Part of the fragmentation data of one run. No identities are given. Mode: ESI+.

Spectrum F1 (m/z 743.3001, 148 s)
strong (>30%): 318.1186
medium (5-30%): 680.0342 643.1859 630.1644 539.2095 528.3295 522.1924 513.1735 505.2559 463.1364 448.1407 444.2397 403.1881 393.1642 349.1293 336.1381 319.1166 300.1023 279.0541 271.0984 261.1397 244.0059 242.8676 228.0886 227.0778 215.1579 210.0766 205.0994 204.0864 188.0710 186.0983 175.1035 168.0634 126.0552 108.0451 61.9232

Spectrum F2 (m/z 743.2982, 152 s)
strong (>30%): 318.1162 168.0653 126.0541
medium (5-30%): 623.2422 604.1107 574.2395 555.2394 543.1317 521.1927 514.3047 486.1367 452.2535 372.1746 358.0673 335.0880 334.1389 319.1184 315.0935 276.1198 267.9134 251.1509 250.1178 235.1142 234.1002 230.0965 228.0897 210.0767 204.0880 203.1009 189.0880 169.0770 163.8551 154.9781 109.0494 109.0286 91.0521

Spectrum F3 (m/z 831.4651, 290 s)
strong (>30%): 831.4601 828.9671 828.4560
medium (5-30%): 829.9460 829.4741 808.3641 792.3303 779.3293 773.4135 682.7668 658.3467 648.9138 603.6492 592.3322 583.3254 578.2889 577.3236 572.3524 572.2953 547.2980 530.2944 517.3052 508.2839 473.2759 429.2041 425.2349 360.1890 357.2201 342.1772 296.1951 281.1826 245.1187 219.1089 195.1157 186.1167 168.1110

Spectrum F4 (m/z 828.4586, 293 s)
strong (>30%): 828.4494 806.9227 796.4368 793.3786 752.9365 701.3540 680.7173 673.3262 665.1186 656.3550 655.9375 648.2974 638.3593 621.8672 595.9142 565.3411 542.8296 515.7655 511.2427 474.2786 471.7618 470.2475 381.1944 360.2028 344.1792 303.1436 295.1462 261.1201 258.2913 240.1671 230.1564 229.1712 182.0793 174.1103 141.8735 139.0627

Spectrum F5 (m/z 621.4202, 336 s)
strong (>30%): 621.4168
medium (5-30%): 619.3601 601.1633 549.2134 549.0457 510.9023 509.0527 507.1572 495.9382 491.0496 473.1673 469.2102 460.9874 449.9989 418.9796 393.0857 389.2052 387.0473 342.1791 339.1506 306.0656 293.0741 292.1967 270.9383 250.1462 244.0838 222.9489 217.1397 216.0718 203.1675 198.9310 184.0740 162.9911 147.0611 133.0622 104.0530

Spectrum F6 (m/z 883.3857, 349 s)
strong (>30%): 453.1882
medium (5-30%): 455.1932 454.1928
weak (<5%): 880.2922 800.0451 793.0375 791.2471 779.4144 771.2111 714.9446 685.0508 668.2911 614.4783 604.0854 582.2218 563.1031 517.5190 456.2418 455.1525 454.7506 451.4520 428.1227 401.0312 399.1861 382.0373 365.4017 306.2216 288.0956 281.1333 265.2645 246.0314 244.8604 240.8146 207.0762 165.0071 133.0619

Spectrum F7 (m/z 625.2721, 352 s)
strong (>30%): 299.2567
medium (5-30%): 616.2716 494.8387 468.0247 461.2628 459.9871 404.2491 390.0628 369.8259 365.9481 352.0239 320.9736 301.2578 300.2914 300.2614 299.8361 299.0243 284.1303 281.8729 275.1318 261.2404 247.0577 245.0993 232.7568 227.1199 224.2410 211.0393 205.2005 163.0639 161.0243 151.1506 149.0075 143.0977 131.0035 112.0820 95.0827

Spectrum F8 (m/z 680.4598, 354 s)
strong (>30%): 663.4408 655.8912 640.3141 633.8813 633.2959 608.7205 586.2380 550.9881 550.3583 546.1598 512.7852 500.2803 497.1727 492.1147 472.0206 453.1892 432.9524 429.9586 406.2186 391.2775 353.7610 348.0152 346.6962 338.6775 300.2601 293.1787 243.2390 239.1852 228.9995 183.1510 177.0102 162.1263 151.0066 132.9976 118.9658 95.0092

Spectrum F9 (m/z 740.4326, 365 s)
strong (>30%): 453.1844 437.1942
medium (5-30%): 711.1016 707.3534 707.1525 683.0753 647.9741 647.4226 647.2961 571.1786 551.5071 539.0988 536.5217 533.2482 531.2944 517.2343 511.0769 463.1105 457.1661 455.0094 454.1919 453.2556 452.2446 439.1924 438.2054 412.7966 364.0200 339.1575 337.0374 328.3894 310.2318 226.0045 157.1011 151.0062 148.0413 126.0526

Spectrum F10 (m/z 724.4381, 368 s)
strong (>30%): 437.1934
medium (5-30%): 439.1998 438.1960 313.3571
weak (<5%): 616.7960 577.5395 524.9755 483.0898 467.2431 440.2052 439.1598 438.1481 436.9617 436.7955 435.9608 427.0905 415.2028 407.0927 402.8682 389.4670 372.9719 339.7248 320.0916 314.3568 301.0289 296.3328 292.1144 265.0829 245.9096 197.7797 179.1032 176.9653 162.0555 159.9769 136.9189 119.0895

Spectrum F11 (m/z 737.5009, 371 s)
strong (>30%): 737.5042 437.1941
medium (5-30%): 733.5521 704.8659 703.9109 703.2782 650.1473 625.0599 575.8841 568.2101 556.9411 540.9749 522.9289 498.7132 495.1768 472.0477 453.1983 438.2017 381.2572 369.2350 366.9657 345.1589 320.1847 317.2745 316.1459 312.1573 299.2572 291.9621 267.0648 265.1418 254.1519 223.0527 213.1304 151.0143 140.0776 125.1326

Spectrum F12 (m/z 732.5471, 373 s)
strong (>30%): 437.1931
medium (5-30%): 696.9662 628.9626 556.0595 554.2188 547.0490 440.6669 439.1981 438.2006 437.3534 437.0873 414.1998 365.2274 322.1906 320.1832 319.1824 315.1326 314.3729 296.3408 278.3474 262.1560 254.8814 242.1742 235.1752 233.2372 131.0003 119.1006 117.0926 115.0769 115.0376
weak (<5%): 639.9788 447.9520 407.2501 387.0002 203.0853 135.0808

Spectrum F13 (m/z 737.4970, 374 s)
strong (>30%): 737.5071 438.1945 437.1910
medium (5-30%): 702.0699 668.8405 655.3009 642.0005 589.1780 534.0787 530.9042 504.9512 497.9710 456.2691 439.2090 433.0931 418.0594 391.7733 366.0629 345.1729 332.1606 320.1816 316.1771 316.1311 313.2711 275.0795 275.0334 270.9442 257.1551 251.1022 237.9601 175.1295 151.0067 135.0066 130.9991 129.1445 113.9652

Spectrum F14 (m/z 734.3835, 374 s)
strong (>30%): 438.1990 437.1919
medium (5-30%): 717.0663 640.0276 611.2689 605.0624 596.4625 594.3524 591.5086 578.2562 469.1530 437.5311 437.3191 432.0058 422.8817 344.1600 320.1802 316.1664 301.1841 287.9637 285.2411 235.9282 233.1731 225.1383 195.0327 180.0622 177.1081 175.1385 148.1402 139.1494 130.9991 129.1028 123.1125 101.1092 86.0999 57.0348

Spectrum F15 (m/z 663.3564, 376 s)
strong (>30%): 663.3572
medium (5-30%): 661.3018 621.2746 606.0677 571.3953 551.0885 536.2514 533.2404 525.2736 502.3121 490.0683 456.1223 455.9695 455.1166 451.1684 438.1943 437.1930 431.0164 417.1754 388.9391 363.0923 349.0070 325.7298 318.3205 314.2054 309.2041 299.2220 289.0994 280.0785 276.1532 272.9253 265.0840 245.1069 225.2317 149.0180 98.0310

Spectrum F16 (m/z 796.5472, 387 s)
strong (>30%): 796.5421 581.9725 357.9842 325.2268
medium (5-30%): 794.9535 775.3242 700.1548 668.8311 639.2139 627.1735 611.1911 606.9983 596.1283 592.8710 589.2222 559.1384 548.5885 543.1404 512.2550 497.8164 454.2888 437.1917 412.1910 383.2040 372.8649 351.9616 347.1263 347.0226 329.0886 329.0562 293.1724 292.1012 233.1702 201.1209 176.1335 110.0689

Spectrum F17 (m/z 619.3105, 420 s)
strong (>30%): 619.3082
medium (5-30%): 596.7453 539.3622 534.2543 525.1450 500.3660 493.3249 488.9897 487.2593 481.2093 475.1928 472.0130 435.2521 434.0585 421.2285 418.9549 387.1839 385.2968 359.0233 348.2200 335.1971 333.9281 328.0403 301.1436 296.3330 285.1845 276.7311 267.9524 256.9835 246.0566 234.0850 228.1135 225.1090 213.0810 176.0360 142.9460

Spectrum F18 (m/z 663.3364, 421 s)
strong (>30%): 663.3346 661.4507
medium (5-30%): 643.3432 618.3394 608.3843 600.3646 558.1715 551.3299 543.6605 543.5029 543.1276 531.2639 527.1155 525.2444 524.4944 519.0182 488.9200 471.0381 451.2357 437.5118 391.7155 383.0569 340.8957 325.1486 292.0168 289.9956 265.1647 261.1465 229.1177 215.0591 170.1024 157.1014 131.0031 108.0305 104.0511 100.9616

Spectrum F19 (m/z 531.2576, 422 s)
strong (>30%): 531.2590
medium (5-30%): 516.0424 501.0294 465.7676 455.2011 451.3270 451.0034 441.9974 441.1744 427.3056 413.3025 411.9981 411.3090 411.0464 407.2946 401.1157 397.4294 383.0530 380.1017 376.2513 369.8737 365.2278 325.0017 319.0975 310.1834 278.1387 255.2277 243.1747 240.1801 230.1631 213.2293 188.0727 155.0772 142.9343 133.0852 95.0464

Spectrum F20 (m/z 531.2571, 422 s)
strong (>30%): 531.2581
medium (5-30%): 448.1410 437.1886 413.3304 412.3044 411.3121 411.2395 407.2782 405.1666 403.2402 398.2538 386.2301 376.7833 375.2105 370.1792 362.9212 347.2525 294.9590 280.9170 269.1187 261.8761 261.1238 249.0720 228.9761 220.8877 205.1079 191.1575 183.1461 168.9840 165.9279 154.9410 142.9675 142.9390 140.9141 82.9438 79.0527

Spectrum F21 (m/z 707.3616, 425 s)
strong (>30%): 707.3637
medium (5-30%): 663.9977 661.8275 645.0684 640.4216 607.4495 607.4169 606.4191 587.4218 537.5128 537.4805 513.2640 507.0855 504.9614 467.2142 437.1789 432.7758 429.2059 417.1911 392.1679 365.2010 355.0981 351.1793 341.1671 339.1543 328.2061 318.1569 317.1472 313.3617 292.9141 247.2057 182.9552 177.0662 175.0352 133.0851 109.1013

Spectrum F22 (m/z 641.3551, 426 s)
strong (>30%): 561.4001
medium (5-30%): 639.3957 580.0039 563.4343 563.4013 562.8069 562.6114 562.4001 561.4825 553.2225 549.0549 512.8993 509.8513 496.9082 467.2057 459.1411 448.1705 446.1653 440.2518 384.2364 377.2813 375.1375 372.1632 360.2148 358.1953 339.1653 314.3530 313.3704 309.1792 299.1562 291.7755 257.0346 226.1183 199.0712 141.8288 124.9904

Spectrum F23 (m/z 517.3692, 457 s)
strong (>30%): 517.3708
medium (5-30%): 515.2656 515.2205 505.3412 495.1815 479.3363 477.3537 473.3229 469.4514 460.2535 454.8446 450.2098 427.1450 412.2844 407.0617 390.7755 342.3321 331.2202 327.1697 323.1942 320.0497 315.0266 313.2684 297.9438 250.0110 241.0526 228.1196 205.1017 203.9986 198.9001 177.0477 177.0107 175.0431 174.9931 156.0069 134.1030

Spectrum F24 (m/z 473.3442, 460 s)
strong (>30%): 473.3417
medium (5-30%): 471.3460 471.2370 394.0555 391.1171 374.2213 363.1142 353.9300 350.9332 349.0031 328.2238 323.1188 318.2028 295.2286 278.9910 270.0684 263.9227 250.9798 249.9731 248.1879 230.0963 215.1902 209.1326 208.9688 207.8122 195.0719 191.0283 189.1590 153.0659 147.0513 144.9351 142.9389 135.0022 121.0633 80.9463
weak (<5%): 371.2371

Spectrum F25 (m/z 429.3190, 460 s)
strong (>30%): 429.3195
medium (5-30%): 427.2160 369.9992 348.2978 347.2486 339.2199 337.2018 336.8770 333.1511 331.3791 328.8255 324.3159 323.0045 322.2082 292.2100 270.9806 265.1157 263.0482 243.0969 236.9435 222.9012 213.1245 206.8333 202.1231 184.0726 177.0820 171.1122 162.0482 158.9655 136.9261 130.9994 112.1139 105.9146

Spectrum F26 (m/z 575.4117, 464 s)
strong (>30%): 575.4091
medium (5-30%): 573.4059 553.2829 543.3909 527.3384 524.1796 515.2459 466.2304 452.2617 442.0803 423.1523 405.1945 403.0644 394.9321 381.1445 356.2563 346.9376 340.0186 299.9887 293.2100 283.0065 262.9870 255.0082 246.9243 242.2855 235.1049 227.9574 227.0368 217.0897 217.0484 212.0087 197.1599 194.0875 176.0676 140.0728 129.1064

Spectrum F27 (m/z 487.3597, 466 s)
strong (>30%): 487.3605
medium (5-30%): 485.2251 457.3490 454.1746 438.3930 438.2890 428.2629 427.1980 422.4982 395.1572 379.1676 371.9520 345.2326 343.2151 311.0588 297.2439 292.3595 292.2372 277.9463 277.0122 273.1184 265.0995 229.1504 227.1716 221.0353 211.1036 200.9321 188.9595 163.0366 149.0104 142.9460 140.0704 106.9647

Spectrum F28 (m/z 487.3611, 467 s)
strong (>30%): 487.3614
medium (5-30%): 466.2687 443.2302 425.1172 419.2069 376.2390 312.3186 312.2168 309.2172 303.2234 276.0369 264.9376 217.1189 209.0549 186.9453 183.0625 181.0454 177.0686 164.9305 158.9629 149.1341 133.0895 123.0398 115.0375
weak (<5%): 395.1492

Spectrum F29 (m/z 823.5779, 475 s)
strong (>30%): 523.4694 425.2137
medium (5-30%): 823.5864 821.5319 786.3448 773.3987 769.4894 767.4780 706.2537 673.0940 647.3564 576.7375 525.5681 524.5568 524.4686 523.5668 485.1021 471.2310 428.1267 426.2819 426.2162 423.0128 417.2106 386.9487 365.1913 365.0255 361.2109 321.9974 301.1135 284.0875 283.1400 230.2711 203.1359 161.0348 123.1170 97.1038

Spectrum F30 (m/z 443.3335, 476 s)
strong (>30%): 443.3332
medium (5-30%): 441.4117 425.3018 415.2480 399.2578 348.1568 341.3321 329.0923 328.0617 317.9723 309.2243 299.2763 278.9644 233.1885 226.1450 205.1528 184.9556 183.0115 169.0175 162.0520 134.9999 107.0470 75.0240
weak (<5%): 399.2300 296.9081

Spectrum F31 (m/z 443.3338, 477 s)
strong (>30%): 443.3347
medium (5-30%): 441.2786 397.1836 385.1957 379.3733 352.9623 341.8542 341.3214 340.3195 335.9294 333.2422 312.9483 309.2806 285.0505 284.2590 283.2644 277.8105 276.2454 272.9217 259.0369 253.1579 224.0783 220.9557 216.0806 214.9920 210.9306 205.9080 185.1695 177.1668 164.9257 136.9310 118.0745 117.0872 83.0852

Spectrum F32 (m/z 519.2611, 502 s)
strong (>30%): 519.2615
medium (5-30%): 517.3497 517.1736 516.3527 516.3168 503.2155 502.3775 486.2983 481.3484 477.3356 473.2746 400.2632 390.9243 364.1782 363.1615 335.0185 315.9830 314.9590 310.1372 308.1114 307.1046 275.0304 258.9628 252.0516 251.0483 205.0758 161.0954 157.9944 99.0450
weak (<5%): 251.1435 249.1846 193.1193 187.9578

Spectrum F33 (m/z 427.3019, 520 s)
strong (>30%): 427.2995 425.2875
medium (5-30%): 425.3739 425.3452 425.2058 391.2885 375.1972 372.1997 357.1377 348.0886 343.2211 328.2837 327.2923 325.3260 301.1075 299.2579 284.0832 281.0790 270.0150 267.2650 243.0618 222.1470 219.0616 202.1024 195.2377 189.0161 185.1658 184.0071 159.1378 157.0881 140.9464 111.1075 84.0789 46.0666

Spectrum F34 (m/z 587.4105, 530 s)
strong (>30%): 587.4124
medium (5-30%): 575.5584 531.3531 529.3434 502.2788 449.1336 448.2745 440.5009 417.1696 395.8128 379.2444 371.1696 358.1530 350.9995 342.8022 327.1472 324.1589 322.0970 307.1473 296.3289 292.2469 250.9290 249.1247 244.8663 243.0158 235.1258 210.1828 192.1451 190.1579 189.1286 174.1233 162.9094 159.1131 155.0049 129.0560 107.0859

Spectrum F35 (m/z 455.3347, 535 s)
strong (>30%): 455.3294
medium (5-30%): 453.3116 435.3592 427.7729 341.3316 327.2589 324.1841 313.1973 282.2775 270.1104 250.2619 227.2013 223.1354 219.1210 211.0629 198.1910 184.8959 164.9355 139.0182 107.0468
weak (<5%): 442.2343

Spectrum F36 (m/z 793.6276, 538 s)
strong (>30%): 251.1816 250.1807 236.1659 221.1749 206.1508
medium (5-30%): 664.4557 663.4465 593.4269 513.0159 433.9705 410.3077 409.3077 408.3054 406.3533 406.3172 364.1483 362.3040 337.1756 294.1759 266.1750 254.2273 249.1662 248.1664 242.2881 222.1747 220.1685 218.2536 192.1379 179.1617 179.1397 165.0758 164.1067 151.0975 109.0097 94.0298 76.9038

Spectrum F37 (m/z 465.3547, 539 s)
strong (>30%): 465.3555
medium (5-30%): 463.3619 449.8413 428.5128 407.1926 402.9595 378.0758 355.2354 353.2225 345.8008 344.1946 311.3210 311.2824 297.7787 296.3287 296.1474 293.1270 270.0284 254.8107 246.8330 210.0443 207.1044 145.0664 136.0734 111.0783 82.0678 80.9479

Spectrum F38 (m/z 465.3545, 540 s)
strong (>30%): 465.3535
medium (5-30%): 463.4096 463.3549 463.3084 462.3575 441.3694 433.3167 425.3341 400.8120 383.6630 361.3997 355.1460 354.2437 353.2264 344.9663 323.0255 306.8862 264.2357 253.1446 248.1593 244.2851 237.1360 197.1373 191.8339 190.1257 176.0700 161.1231 145.9371 131.0902 100.9993
weak (<5%): 233.9265 191.9083

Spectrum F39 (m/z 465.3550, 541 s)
strong (>30%): 465.3543
medium (5-30%): 463.2906 353.2325 289.1936 233.1340 232.1243 191.1026 158.0220 155.1885 149.1003 144.9926
weak (<5%): 463.3382 463.2307 393.2708 392.7191 357.2402 355.2403 354.2372 335.9073 304.8876 295.7174 292.0335 288.9468 276.1957 264.0779 249.1253 240.8828 223.1151 210.9940 195.0193 187.1113 177.0477 175.1114 161.0855 155.0771 93.1200

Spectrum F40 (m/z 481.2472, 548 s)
strong (>30%): 481.2433
medium (5-30%): 479.3052 478.3917 465.3635 448.3341 443.0671 435.2850 427.0335 426.1874 425.1906 420.1477 391.3253 381.2956 349.1403 285.1911 283.2807 275.0817 249.1062 228.2274 210.9187 185.8922 179.1247 175.0560 171.0913 165.0125 134.9998 125.0191 123.0354
weak (<5%): 331.2017 283.3309

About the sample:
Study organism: Homo sapiens
Acquired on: maXis
Preparation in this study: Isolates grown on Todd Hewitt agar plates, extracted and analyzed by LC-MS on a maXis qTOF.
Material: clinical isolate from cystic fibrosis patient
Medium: Todd Hewitt agar
Data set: CF Strains Todd Hewitt Agar
Keywords: Cystic fibrosis, bacterial isolates
